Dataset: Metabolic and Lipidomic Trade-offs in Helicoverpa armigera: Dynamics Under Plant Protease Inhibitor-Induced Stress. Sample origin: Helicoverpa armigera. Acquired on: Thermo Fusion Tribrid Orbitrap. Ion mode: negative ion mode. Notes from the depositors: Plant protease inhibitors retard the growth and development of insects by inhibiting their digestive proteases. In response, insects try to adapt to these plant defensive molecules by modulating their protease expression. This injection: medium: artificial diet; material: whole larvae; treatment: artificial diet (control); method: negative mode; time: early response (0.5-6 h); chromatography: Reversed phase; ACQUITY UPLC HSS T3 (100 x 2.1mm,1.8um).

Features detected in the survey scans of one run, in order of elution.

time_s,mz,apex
853,492.8205,1.6e4
853,435.8937,1.4e4
853,507.8756,1.1e4
853,410.9567,9.4e3
854,738.6986,1.6e4
854,428.9612,1.1e4
854,387.1509,1.0e4
854,367.0515,1.0e4
856,367.9063,2.6e4
856,782.7245,1.3e4
856,394.9710,1.2e4
856,362.1665,1.0e4
856,345.1041,2.9e4
856,750.6978,1.3e4
863,891.7109,1.6e4
865,752.7134,1.0e4
865,796.7396,9.4e3
867,303.0572,1.5e4
870,238.9315,2.4e4
871,306.9189,5.3e4
871,520.9098,3.7e4
871,374.9062,3.5e4
871,257.0517,3.1e4
871,442.8936,2.6e4
871,588.8974,1.4e4
871,376.9032,1.3e4
871,240.9285,9.0e3
880,919.7435,3.1e4
887,933.7593,1.4e4
887,374.9066,1.1e4
900,961.7900,2.5e4
901,889.6737,9.7e3
902,294.1793,4.6e4
902,931.7799,1.8e4
902,888.6704,1.4e4
903,828.5770,1.3e4
910,202.0789,9.2e3
912,989.8216,3.2e4
913,960.8147,1.4e4
918,1003.8369,6.3e4
918,959.8112,2.3e4
924,1017.8518,1.6e4
927,987.8415,1.0e4
928,299.0988,3.7e4
928,915.6892,2.4e4
933,1031.8680,1.5e4
935,982.6731,1.2e4
936,341.1457,1.4e4
939,914.6858,4.0e4
939,367.0518,1.0e4
940,294.1793,7.4e4
944,387.1512,9.4e3
947,338.1975,4.9e4
947,236.1055,1.8e4
950,354.8491,1.7e4
952,364.8779,8.0e4
952,296.8905,7.5e4
954,298.8875,4.8e4
957,230.9000,1.8e4
957,288.8588,1.5e4
961,323.9095,2.1e4
962,424.8339,2.7e4
962,285.2073,1.2e4
962,310.1742,9.3e3
964,361.1634,4.8e4
964,422.8368,2.6e4
964,409.3115,2.2e4
964,494.8182,1.3e4
964,368.8720,1.1e4
964,444.8980,9.7e3
966,492.8213,3.8e4
966,362.9380,1.1e4
966,255.9220,9.6e3
966,312.9729,9.4e3
968,482.7925,1.1e4
970,420.2507,1.3e4
970,449.8557,1.3e4
970,328.1688,1.2e4
971,558.8119,4.7e4
971,325.1845,2.1e4
971,436.8596,1.5e4
971,342.9694,1.3e4
971,822.7307,1.3e4
971,752.7458,1.1e4
971,587.8278,1.0e4
973,618.7677,1.6e4
973,1141.9783,1.3e4
973,890.7178,1.3e4
973,329.2336,1.1e4
973,519.8403,9.6e3
975,628.7966,5.1e4
975,898.7498,2.5e4
975,754.7428,1.6e4
975,585.8311,1.3e4
975,326.9841,1.2e4
975,300.8846,1.1e4
975,473.2831,1.1e4
975,857.7816,9.3e3
977,581.5271,4.3e4
977,228.9030,3.0e4
977,311.1689,2.3e4
977,562.8057,1.5e4
977,253.1447,1.3e4
977,834.7565,1.1e4
978,490.8243,4.3e4
978,379.2689,3.4e4
978,491.3600,2.4e4
978,286.8617,1.6e4
978,445.8950,1.3e4
978,582.8821,1.1e4
978,536.9034,9.1e3
980,630.7932,1.7e4
980,478.9450,1.5e4
980,268.9831,1.0e4
980,634.8887,9.7e3
980,362.1668,9.4e3
980,376.9108,9.2e3
982,626.7996,4.9e4
982,527.8721,4.0e4
982,832.7594,3.0e4
982,708.8100,1.7e4
982,356.8463,1.5e4
982,688.7526,1.0e4
982,552.7772,9.1e3
984,694.7873,5.0e4
984,459.8846,3.4e4
984,830.7624,3.1e4
984,1170.0105,1.8e4
984,616.7706,1.6e4
984,410.9573,1.6e4
984,501.8568,1.4e4
986,434.8626,7.7e4
986,265.1482,2.1e4
986,429.1510,1.8e4
986,359.0986,1.2e4
986,297.1532,9.2e3
987,762.7747,4.4e4
987,766.7688,1.4e4
987,393.8940,1.0e4
987,381.8682,9.7e3
989,609.5584,5.0e4
989,375.9103,2.2e4
989,311.2020,1.5e4
989,461.8815,1.3e4
989,820.7335,1.1e4
989,788.3486,9.5e3
991,377.2731,6.3e4
991,560.8089,4.3e4
991,550.7801,1.6e4
991,684.7583,1.6e4
991,597.8565,1.5e4
991,700.9123,1.2e4
991,1034.7252,1.1e4
993,504.8469,1.8e4
993,698.7809,1.6e4
993,639.8286,1.4e4
993,788.7774,1.1e4
995,377.0860,2.3e4
995,799.8236,1.9e4
995,517.8432,1.4e4
996,637.8309,2.3e4
996,649.8572,1.6e4
996,966.7373,1.6e4
996,529.8689,1.4e4
996,721.8065,1.3e4
996,548.7832,1.2e4
996,292.9869,1.1e4
996,573.8555,9.8e3
998,652.8024,1.3e4
998,935.7987,1.2e4
998,700.7998,1.1e4
998,724.3389,9.8e3
1000,401.9258,5.9e4
1000,391.8970,2.6e4
1000,900.7470,2.6e4
1000,569.8441,1.5e4
1000,1036.7222,1.2e4
1002,443.8978,4.0e4
1002,916.7023,1.6e4
1004,333.9384,4.6e4
1004,572.8341,1.9e4
1004,686.7554,1.9e4
1004,1198.0418,1.4e4
1004,776.7972,1.3e4
1005,462.9593,1.7e4
1005,867.8116,1.5e4
1005,1185.7430,9.5e3
1007,909.7791,2.1e4
1007,582.5305,1.6e4
1009,1044.7537,2.6e4
1009,841.7921,2.2e4
1009,513.8821,1.6e4
1009,571.4983,1.2e4
1009,633.1138,1.1e4
1009,486.9206,9.9e3
1011,637.5902,1.9e4
1011,877.8402,1.5e4
1011,789.7943,1.0e4
1012,360.9745,1.5e4
1012,318.9474,1.4e4
1012,720.7903,1.1e4
1012,691.3815,9.5e3
1014,764.7717,4.0e4
1014,641.8430,3.0e4
1014,394.9715,1.6e4
1014,733.8328,1.0e4
1014,663.4343,1.0e4
1014,1006.7442,9.9e3
1016,978.7634,3.0e4
1016,265.9509,2.8e4
1016,731.8356,2.6e4
1016,739.8087,1.9e4
1016,640.8220,1.9e4
1016,530.9467,1.6e4
1016,614.9206,1.4e4
1016,571.8413,1.2e4
1016,711.3316,9.7e3
1016,975.8073,9.3e3
1018,240.9289,5.3e4
1018,603.8335,1.3e4
1018,620.7647,9.7e3
1020,1010.7605,1.2e4
1021,469.9134,6.8e4
1021,696.7841,4.8e4
1021,705.8177,2.7e4
1021,599.5301,1.3e4
1021,691.4659,1.2e4
1021,390.8808,1.0e4
1021,847.8041,9.3e3
1023,774.8006,7.5e4
1025,1181.7284,9.2e3
1027,842.7882,5.3e4
1027,613.8621,2.5e4
1027,666.9224,1.7e4
1027,565.1263,1.3e4
1027,870.7696,1.3e4
1027,584.8149,1.1e4
1027,672.8787,9.1e3
1029,670.8223,1.5e4
1029,757.3337,1.3e4
1029,972.7505,1.1e4
1029,855.2995,9.5e3
1029,927.3024,9.3e3
1030,595.8597,3.8e4
1030,598.9348,1.4e4
1030,653.8189,1.4e4
1032,675.8369,2.9e4
1032,968.7344,1.8e4
1032,546.9331,1.5e4
1032,430.9255,1.3e4
1032,528.8530,1.1e4
1032,684.3321,9.8e3
1034,840.7910,7.8e4
1034,511.8854,4.7e4
1034,665.8444,1.2e4
1034,775.8037,1.1e4
1034,949.7850,1.1e4
1036,663.8475,3.2e4
1036,773.8049,2.4e4
1036,942.7734,1.5e4
1036,806.7979,1.5e4
1036,497.1388,1.4e4
1038,682.9080,1.4e4
1038,655.3526,1.2e4
1038,724.3392,1.1e4
1038,656.3517,9.1e3
1039,908.7787,5.7e4
1039,723.5362,1.4e4
1039,904.7630,1.1e4
1039,573.8557,1.1e4
1041,579.8734,5.5e4
1043,710.8295,3.5e4
1043,642.8418,2.7e4
1043,1049.7685,2.2e4
1043,671.8210,1.9e4
1043,677.8344,1.5e4
1043,378.2770,1.2e4
1045,976.7662,4.0e4
1045,741.8645,3.0e4
1045,809.8525,2.2e4
1045,938.7569,1.2e4
1045,596.8408,1.2e4
1045,390.8812,9.1e3
1047,778.8171,3.4e4
1047,913.7937,2.4e4
1047,1181.7270,1.8e4
1047,875.7839,1.7e4
1047,943.7712,1.5e4
1048,910.7759,3.9e4
1048,608.8476,2.0e4
1048,1011.7587,1.5e4
1048,1151.7486,1.3e4
1048,758.3330,1.3e4
1048,574.8541,1.1e4
1048,711.8273,1.0e4
1048,701.1020,1.0e4
1048,995.2893,9.1e3
1050,846.8046,2.9e4
1050,982.7795,2.6e4
1050,880.7982,2.6e4
1050,607.8491,2.0e4
1050,807.7960,1.9e4
1050,1046.7510,1.9e4
1050,1083.7622,1.6e4
1050,1112.7408,1.5e4
1050,791.3277,1.5e4
1050,874.7855,1.3e4
1050,723.3403,1.3e4
1050,802.5617,1.3e4
1050,1051.7671,1.2e4
1050,853.8210,1.1e4
1050,797.3419,1.0e4
1050,732.8163,9.8e3
1050,812.3135,9.6e3
1050,961.2961,9.5e3
1052,715.8468,7.7e4
1052,647.8601,6.0e4
1052,743.8245,3.3e4
1052,709.8307,3.2e4
1052,676.8353,2.9e4
1052,777.8183,2.9e4
1052,811.8121,2.6e4
1052,948.7856,2.5e4
1052,879.7995,2.4e4
1052,738.8104,1.6e4
1052,689.3466,1.2e4
1052,1079.7454,1.2e4
1052,1147.7333,1.2e4
1052,734.9098,1.2e4
1052,745.3250,1.0e4
1052,1153.7478,1.0e4
1052,1029.2836,1.0e4
1054,581.8699,1.9e4
1054,626.3734,1.5e4
1054,749.3405,1.4e4
1054,1165.7557,1.3e4
1054,647.3591,1.3e4
1054,860.3141,1.3e4
1054,1180.7287,1.3e4
1054,927.3023,1.2e4
1054,750.8949,9.0e3
1056,680.8514,6.6e4
1056,783.8340,6.4e4
1056,851.8212,5.7e4
1056,681.8501,4.7e4
1056,744.8233,3.4e4
1056,812.8108,3.0e4
1056,981.7810,2.2e4
1056,681.3531,2.1e4
1056,694.3609,1.9e4
1056,851.3221,1.7e4
1056,953.3032,1.5e4
1056,893.3085,1.3e4
1056,960.7887,1.2e4
1056,983.7799,1.2e4
1056,750.3394,1.2e4
1056,700.9128,1.1e4
1057,748.8390,6.7e4
1057,816.8268,6.2e4
1057,612.8638,4.5e4
1057,1021.7874,3.2e4
1057,845.8060,2.7e4
1057,947.7874,2.5e4
1057,1186.7420,2.3e4
1057,1015.7742,2.1e4
1057,1050.7672,2.1e4
1057,1185.7426,1.9e4
1057,1084.7606,1.9e4
1057,885.3156,1.9e4
1057,1118.7545,1.8e4
1057,660.3676,1.7e4
1057,796.3419,1.7e4
1057,783.3345,1.7e4
1057,1117.7554,1.5e4
1057,919.3093,1.3e4
1057,1022.2895,1.2e4
1057,1158.2650,1.2e4
1057,1090.2767,1.1e4
1057,858.8070,1.0e4
1059,1152.7486,1.8e4
1059,728.3547,1.7e4
1059,784.3332,1.6e4
1059,934.7812,1.3e4
1059,1029.7779,1.3e4
1059,1192.2576,1.2e4
1059,756.8258,1.1e4
1059,584.3859,1.1e4
1061,884.8143,5.0e4
1061,817.3283,1.7e4
1061,961.7899,1.1e4
1061,664.8285,1.1e4
1061,682.3515,1.0e4
1063,952.8017,4.4e4
1063,715.3469,2.1e4
1063,1157.2660,1.5e4
1065,549.8910,1.5e4
1065,725.9635,1.5e4
1065,452.9421,1.4e4
1065,588.9261,1.3e4
1066,963.9203,1.4e4
1066,1022.7897,1.4e4
1066,409.0970,1.3e4
1066,1191.2599,1.3e4
1068,1123.7700,4.0e4
1068,342.1128,1.4e4
1068,759.9574,1.3e4
1068,639.8576,1.2e4
1068,988.2948,1.1e4
1068,1164.7519,1.0e4
1070,931.0163,1.1e4
1072,631.3887,1.5e4
